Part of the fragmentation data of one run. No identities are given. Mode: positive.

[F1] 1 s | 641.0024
#m/z	height
602.022	100
582.014	11
603.028	10
641.005	8
637.974	6
622.024	5
540.008	5

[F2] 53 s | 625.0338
#m/z	height
622.029	100
623.032	18
540.005	11
477.988	4
558.017	4
393.969	2
475.992	2
455.987	2

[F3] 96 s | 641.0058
#m/z	height
602.023	100
603.027	16
641.006	10
540.004	10
518.004	9
637.976	6
582.023	5
622.038	5

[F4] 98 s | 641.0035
#m/z	height
602.023	100
603.026	11
641.002	11
455.988	8
582.019	8
540.008	6
622.029	5
538.021	4

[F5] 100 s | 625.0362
#m/z	height
622.029	100
623.032	17
540.005	10
477.988	4
558.016	3
475.993	2

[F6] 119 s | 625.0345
#m/z	height
622.029	100
623.032	17
540.005	10
477.989	4
558.017	3
475.993	2

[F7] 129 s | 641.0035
#m/z	height
602.023	100
603.029	11
582.023	9
641.004	7
540.007	5
601.912	5
622.023	4
455.987	4
562.003	4

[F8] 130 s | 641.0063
#m/z	height
602.021	100
582.016	14
603.020	12
641.008	7
622.031	6
518.006	5
637.985	5

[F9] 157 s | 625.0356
#m/z	height
622.029	100
623.032	17
540.005	10
477.988	4
558.016	3
475.993	2

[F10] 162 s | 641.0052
#m/z	height
602.023	100
582.012	15
603.021	14
637.976	8
622.021	7
540.000	6
455.990	6
640.999	5
478.974	4
538.013	4

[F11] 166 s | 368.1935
#m/z	height
368.193	100
283.141	12
176.108	9
58.963	4
231.112	2

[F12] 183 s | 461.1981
#m/z	height
461.199	100
459.184	17
257.100	5

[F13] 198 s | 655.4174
#m/z	height
655.419	100
315.205	13
570.357	9
347.184	9
209.126	9
347.688	8
235.139	7
124.073	7
653.315	7
485.312	6

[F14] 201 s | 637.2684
#m/z	height
637.269	100
602.021	13
461.209	4
540.005	3
603.014	2
239.085	2
622.035	2

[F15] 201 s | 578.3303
#m/z	height
578.331	100
493.280	14
494.279	3
129.102	2
495.284	1
576.312	1

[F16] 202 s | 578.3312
#m/z	height
578.332	100
493.279	15
494.283	3
576.315	1

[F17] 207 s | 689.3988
#m/z	height
689.399	100
622.035	3
86.099	3
604.352	3
605.354	3
687.387	2
500.255	2

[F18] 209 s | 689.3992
#m/z	height
689.400	100
129.101	3
622.032	3
604.344	2
86.100	2

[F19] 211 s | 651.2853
#m/z	height
651.283	100
649.269	11
129.103	2
530.330	2
201.124	1

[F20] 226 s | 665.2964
#m/z	height
665.299	100
622.030	19
663.295	10
310.695	6
392.245	6
366.232	4
434.770	4
297.685	4
324.203	4
623.031	3

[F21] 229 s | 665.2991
#m/z	height
665.300	100
622.030	12
663.287	5
392.244	3
623.036	2
310.695	2
434.772	1
255.157	1
298.188	1
475.229	1

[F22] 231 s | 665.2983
#m/z	height
665.300	100
663.287	11
355.044	10
622.031	2
333.061	2
297.685	2
385.048	2
323.705	1
311.076	1
307.698	1

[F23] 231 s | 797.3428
#m/z	height
797.342	100
311.079	5
333.063	3
417.163	2
129.102	2
622.027	2
385.043	2
491.245	1
156.073	1
215.137	1

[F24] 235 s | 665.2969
#m/z	height
665.300	100
622.024	18
129.101	4
136.074	4
86.096	4
623.031	4
310.692	3
70.067	3
663.287	3
602.016	3

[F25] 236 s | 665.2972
#m/z	height
665.300	100
622.030	20
663.282	6
187.144	5
86.097	5
129.102	5
110.071	4
260.105	4
84.078	3
540.008	3

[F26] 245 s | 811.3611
#m/z	height
811.358	100
129.103	7
86.098	4
622.038	3
155.073	3
187.140	2
260.104	2
201.129	2
101.069	2
136.077	2

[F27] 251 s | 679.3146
#m/z	height
679.316	100
677.305	1
489.228	1
431.177	1
86.096	1
475.217	1

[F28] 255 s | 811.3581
#m/z	height
811.358	100
86.096	2
621.271	2
155.070	1
240.140	1
622.028	1

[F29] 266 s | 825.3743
#m/z	height
825.373	100
155.070	2
86.094	2
823.356	1
417.172	1
622.016	1

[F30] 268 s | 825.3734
#m/z	height
825.375	100
155.069	3
823.357	1
161.088	1
111.043	1
635.291	1
102.054	1

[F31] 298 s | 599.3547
#m/z	height
599.356	100
597.331	5
184.072	4
514.293	3
169.087	3

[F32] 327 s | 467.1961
#m/z	height
156.076	100
467.197	37
449.188	36
246.146	35
139.111	34
201.151	24
230.153	23
294.117	21
365.092	18
202.157	17

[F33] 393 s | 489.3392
#m/z	height
489.341	100
419.174	10
269.248	9
184.078	7
437.188	5

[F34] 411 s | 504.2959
#m/z	height
283.262	100
504.296	25
284.265	20
380.313	10
102.092	8
184.070	3
285.268	3

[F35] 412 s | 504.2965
#m/z	height
283.262	100
504.294	27
284.266	25
102.091	9
380.316	5
381.314	3
142.084	2

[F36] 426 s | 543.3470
#m/z	height
487.279	100
104.107	28
488.279	16
341.308	15
146.981	14
86.098	4
204.039	3

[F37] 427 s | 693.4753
#m/z	height
184.072	100
693.478	79
185.073	4
513.353	2

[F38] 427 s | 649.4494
#m/z	height
649.449	100
184.072	45
466.239	2
646.412	1
463.300	1

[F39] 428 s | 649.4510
#m/z	height
649.450	100
184.072	54
587.297	2
185.076	2
647.412	2
588.298	2
647.359	2
646.399	2
463.309	2
646.304	1

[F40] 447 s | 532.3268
#m/z	height
311.294	100
532.327	36
312.297	20
102.089	8
408.348	5
184.073	5
222.036	4
461.267	3
146.969	3
313.287	2

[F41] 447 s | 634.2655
#m/z	height
311.294	100
510.283	40
634.265	37
312.296	22
368.350	19
204.029	17
511.287	10
184.073	8
142.938	5
369.356	4

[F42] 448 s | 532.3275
#m/z	height
311.294	100
532.327	40
312.296	25
102.091	15
408.344	7
461.263	3
222.040	3
313.300	3
142.084	2
184.072	2

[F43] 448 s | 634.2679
#m/z	height
311.294	100
634.268	42
510.285	40
312.298	22
184.073	17
204.029	14
368.352	13
511.285	11
369.358	3
142.938	3

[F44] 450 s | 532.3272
#m/z	height
311.293	100
532.328	34
312.297	24
102.091	12
408.345	7
313.301	3

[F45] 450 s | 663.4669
#m/z	height
663.466	100
184.073	14
622.029	4
311.297	2
204.027	2
623.029	1
532.324	1
185.069	1

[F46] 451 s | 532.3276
#m/z	height
311.293	100
532.328	34
312.296	22
102.091	12
408.345	6
313.298	3
144.061	2
409.349	2
142.083	2

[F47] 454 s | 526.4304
#m/z	height
523.601	100
184.072	59
133.085	50
524.604	46
327.204	31
89.059	17
341.308	12
177.115	12
173.019	11
524.377	10

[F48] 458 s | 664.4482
#m/z	height
184.073	100
664.440	39
622.030	10
185.075	5
86.096	2
662.456	2

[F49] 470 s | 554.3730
#m/z	height
554.371	100
184.074	6
455.327	5

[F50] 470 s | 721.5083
#m/z	height
184.072	100
721.508	100
185.076	6
519.266	4

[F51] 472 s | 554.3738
#m/z	height
554.373	100
184.071	8
155.006	5
341.301	5
331.213	4

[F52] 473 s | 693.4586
#m/z	height
184.073	100
693.461	29
690.462	7
185.076	5
86.097	5
691.469	4
125.000	4
226.950	3

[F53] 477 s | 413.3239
#m/z	height
413.323	100
337.206	10
311.295	3
338.204	3
163.013	3
339.217	2

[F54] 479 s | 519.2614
#m/z	height
519.260	100
363.172	7
307.110	4
251.044	2
184.071	2
419.234	2
364.175	1
475.296	1
270.319	1

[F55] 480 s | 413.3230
#m/z	height
413.322	100
337.206	14
311.295	5

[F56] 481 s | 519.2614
#m/z	height
519.260	100
363.170	34
307.109	14
184.073	9
419.236	9
251.042	5
270.312	4
364.171	4

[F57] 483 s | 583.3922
#m/z	height
583.395	100
184.071	4
226.956	3
519.264	2

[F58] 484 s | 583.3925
#m/z	height
583.393	100
184.073	8
519.253	3
483.366	2
558.018	2

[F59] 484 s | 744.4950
#m/z	height
184.072	100
744.494	34
605.554	15
185.074	7
606.558	5
603.532	3
741.472	2
146.980	2
604.549	2

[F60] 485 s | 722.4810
#m/z	height
184.072	100
722.483	82
185.075	6
720.592	5
109.101	4
519.259	4
719.510	3
720.467	3
666.479	3

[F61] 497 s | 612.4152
#m/z	height
612.415	100
184.072	5

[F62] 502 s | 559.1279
#m/z	height
559.128	100
225.060	11
301.210	11
557.371	10
225.039	7
357.063	7
358.067	7
285.006	5

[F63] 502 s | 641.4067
#m/z	height
641.406	100
639.385	14
184.071	14
560.353	5
184.886	4

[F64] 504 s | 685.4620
#m/z	height
685.462	100
184.073	10
483.251	5
683.426	5

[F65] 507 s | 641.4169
#m/z	height
639.392	100
184.072	49
283.260	29
560.372	24

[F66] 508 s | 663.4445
#m/z	height
663.449	100
622.027	42
184.071	30
619.423	6
473.308	6
661.477	6
226.954	5

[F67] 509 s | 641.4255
#m/z	height
641.431	100
639.390	8
184.070	7
117.090	2

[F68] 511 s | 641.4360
#m/z	height
641.433	100
184.071	4
639.408	2
226.950	1
157.098	1

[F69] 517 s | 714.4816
#m/z	height
714.480	100
184.073	35
280.190	6

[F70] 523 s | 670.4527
#m/z	height
670.453	100
184.074	5
311.292	5
622.018	4
283.259	4
226.949	3
668.619	2
505.335	2

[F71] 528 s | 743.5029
#m/z	height
184.071	100
743.501	56
605.553	14
606.557	7
226.949	6
185.073	4
739.967	3
740.469	3
146.981	3
336.925	3

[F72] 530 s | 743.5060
#m/z	height
184.071	100
743.503	36
605.549	13
185.075	7
226.949	5
603.540	4
683.489	3
681.496	3
606.555	2
86.093	2

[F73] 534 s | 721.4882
#m/z	height
184.072	100
721.487	96
451.247	10
686.440	9
185.071	8
124.999	8
339.322	7
625.511	5
265.966	5
575.511	5

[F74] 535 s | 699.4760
#m/z	height
699.475	100
184.073	13
226.948	8
311.291	3
696.662	3
158.960	3
575.495	3
563.374	2
664.429	2
505.334	2

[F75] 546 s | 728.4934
#m/z	height
728.495	100
184.070	34
320.863	7
627.528	5
226.951	5
95.085	4
339.294	4
340.289	4

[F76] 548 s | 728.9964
#m/z	height
728.995	100
184.071	34
727.465	7
320.862	6
252.873	5
226.949	5
388.847	4
125.001	3
563.375	3
175.128	2

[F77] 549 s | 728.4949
#m/z	height
728.493	100
184.070	8
320.856	4
252.871	3
388.847	2
563.375	2
725.499	2
505.322	2
339.282	2
216.920	2

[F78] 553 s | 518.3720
#m/z	height
361.188	100
417.251	57
305.126	28
362.192	27
473.311	25
418.253	18
270.311	13
451.371	10
474.315	8
451.239	4

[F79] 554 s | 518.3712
#m/z	height
361.188	100
417.252	57
362.192	29
305.127	21
270.311	20
473.310	18
418.253	14
451.375	13
474.317	12
184.890	8

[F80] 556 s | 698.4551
#m/z	height
698.453	100
226.949	53
184.071	28
158.962	13
575.500	11
311.293	6
362.915	6
90.977	5

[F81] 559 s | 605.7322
#m/z	height
605.733	100
184.071	17
200.953	12
265.958	12
602.457	10
158.964	6
603.447	6
184.889	6
129.985	6
603.419	5

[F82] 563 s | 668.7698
#m/z	height
668.769	100
622.021	30
311.290	26
226.948	24
158.963	11
283.256	9
284.262	8
184.073	7
623.033	6

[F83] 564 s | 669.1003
#m/z	height
669.101	100
622.021	30
226.947	29
283.261	23
311.289	19
158.961	16
623.024	13
184.072	7
90.975	6
312.295	5

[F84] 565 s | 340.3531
#m/z	height
340.353	100
88.074	19
338.345	6
184.887	4

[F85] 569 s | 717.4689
#m/z	height
184.070	100
717.467	98
226.947	52
158.960	17
243.936	16
320.860	13
379.912	9
242.919	8
715.115	8

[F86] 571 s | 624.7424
#m/z	height
622.022	100
623.024	17
539.999	10
477.982	4
558.009	3
624.743	2
455.981	2
393.965	2
475.987	2

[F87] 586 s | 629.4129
#m/z	height
629.412	100
226.948	27
158.959	10
90.973	7
184.885	6

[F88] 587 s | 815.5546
#m/z	height
184.070	100
815.552	76
226.945	16
207.992	8
185.072	8
812.595	6
146.981	4
627.510	3
813.607	3
200.947	3

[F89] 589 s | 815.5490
#m/z	height
815.552	100
184.070	80
207.991	11
226.945	10
185.074	8
812.608	8
812.526	6
628.529	5
158.962	4
627.531	4

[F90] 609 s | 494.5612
#m/z	height
494.559	100
158.961	42
90.976	24
226.947	18
184.886	8
252.871	5

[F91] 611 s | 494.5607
#m/z	height
494.559	100
158.960	36
90.975	25
226.948	22
184.883	13
242.844	4

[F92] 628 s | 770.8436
#m/z	height
226.948	100
362.922	18
158.961	14
430.909	9
294.937	7
265.957	6
129.985	4
498.890	4
90.978	4
216.919	3

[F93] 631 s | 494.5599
#m/z	height
494.562	100
158.961	36
226.947	23
90.976	22
129.985	4
357.148	3
243.287	3

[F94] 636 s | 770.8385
#m/z	height
226.948	100
362.923	16
158.962	14
430.908	12
90.976	8
265.957	8
294.934	6
129.985	4
216.919	4
227.950	3

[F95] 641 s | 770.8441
#m/z	height
226.948	100
362.922	19
158.961	17
430.909	10
294.937	8
265.958	8
90.976	7
770.842	5
227.950	5
129.985	4

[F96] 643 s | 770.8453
#m/z	height
226.948	100
362.919	20
430.908	15
158.960	15
294.934	11
265.959	7
498.898	5
227.949	4
770.852	3
90.975	3

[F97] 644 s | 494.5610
#m/z	height
494.560	100
158.962	44
226.949	30
90.975	24
129.983	3

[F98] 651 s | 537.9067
#m/z	height
264.265	100
129.985	38
158.960	28
265.959	19
197.973	17
265.267	16
282.273	15
226.948	11
90.976	9
252.266	9

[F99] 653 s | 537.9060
#m/z	height
264.266	100
265.268	16
282.275	15
252.265	9
129.985	9
265.958	5
158.962	4
197.974	4
283.279	4
90.976	3

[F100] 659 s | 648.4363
#m/z	height
648.439	100
226.950	30
158.960	17
90.977	8
243.932	8
129.984	6
200.949	5
216.919	5
265.955	5
304.971	4

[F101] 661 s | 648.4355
#m/z	height
648.438	100
226.946	30
158.962	17
265.961	9
242.923	7
129.986	6
243.938	6
304.964	6
130.987	5
200.949	5

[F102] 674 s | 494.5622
#m/z	height
494.561	100
158.962	58
226.949	43
90.977	40
129.988	5

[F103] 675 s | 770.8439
#m/z	height
226.948	100
430.910	22
362.922	21
158.962	19
265.960	12
294.934	10
498.896	4
227.951	4
90.976	3
352.892	2

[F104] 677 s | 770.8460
#m/z	height
226.949	100
362.922	22
158.962	18
430.908	16
265.958	8
294.937	7
90.976	5
227.954	4
129.987	3

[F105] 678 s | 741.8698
#m/z	height
265.959	100
226.948	94
158.962	30
129.986	21
197.973	18
401.934	17
200.952	13
216.922	9
266.961	8
90.974	7

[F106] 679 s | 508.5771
#m/z	height
508.577	100
129.986	15

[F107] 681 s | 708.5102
#m/z	height
607.386	100
551.325	92
663.451	84
495.264	68
608.391	40
664.452	39
552.328	35
226.949	29
265.960	25
496.266	25

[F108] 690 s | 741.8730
#m/z	height
265.959	100
226.949	97
158.962	24
401.936	14
200.946	12
469.919	11
362.923	10
197.975	10
266.961	8
333.945	7

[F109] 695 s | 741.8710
#m/z	height
265.960	100
226.949	81
158.963	22
129.987	17
197.972	13
401.935	12
90.978	11
362.921	9
333.947	5
469.924	5

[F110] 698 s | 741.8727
#m/z	height
265.959	100
226.949	90
158.961	30
129.986	21
197.973	15
362.923	14
401.932	12
90.977	9
266.963	7
294.937	7

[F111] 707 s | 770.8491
#m/z	height
226.950	100
362.925	25
158.962	16
430.911	13
265.961	8
294.936	5
90.978	4
227.952	3
129.986	2
498.899	2

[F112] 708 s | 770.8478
#m/z	height
226.949	100
362.925	28
158.963	22
430.913	18
294.936	9
90.977	8
265.958	6
227.956	4
498.898	3
566.881	2

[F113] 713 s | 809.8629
#m/z	height
265.960	100
226.949	91
158.963	28
362.925	21
401.933	18
469.921	13
430.908	11
90.977	11
129.986	10
197.971	8

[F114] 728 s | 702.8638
#m/z	height
226.949	100
158.963	25
362.924	16
430.910	7
294.938	7
90.975	6
227.950	4

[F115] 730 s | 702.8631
#m/z	height
226.950	100
158.963	20
362.924	14
90.977	7
430.909	7
227.955	6
294.938	5

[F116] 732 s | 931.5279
#m/z	height
931.527	100
286.988	98
226.950	48
430.912	11
362.923	11
158.963	9
524.834	9
793.493	9
456.839	8
305.001	8

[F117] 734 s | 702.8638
#m/z	height
226.951	100
158.963	23
362.926	18
90.976	7
430.914	6
227.954	5
294.938	5

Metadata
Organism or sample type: Mus musculus
Instrument: impact
Preparation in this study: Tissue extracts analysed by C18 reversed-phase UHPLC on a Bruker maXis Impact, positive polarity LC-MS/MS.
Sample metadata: treatment: Trichomonas colonization; method: C18 RP-UHPLC positive maXis Impact; material: uterus
Tags: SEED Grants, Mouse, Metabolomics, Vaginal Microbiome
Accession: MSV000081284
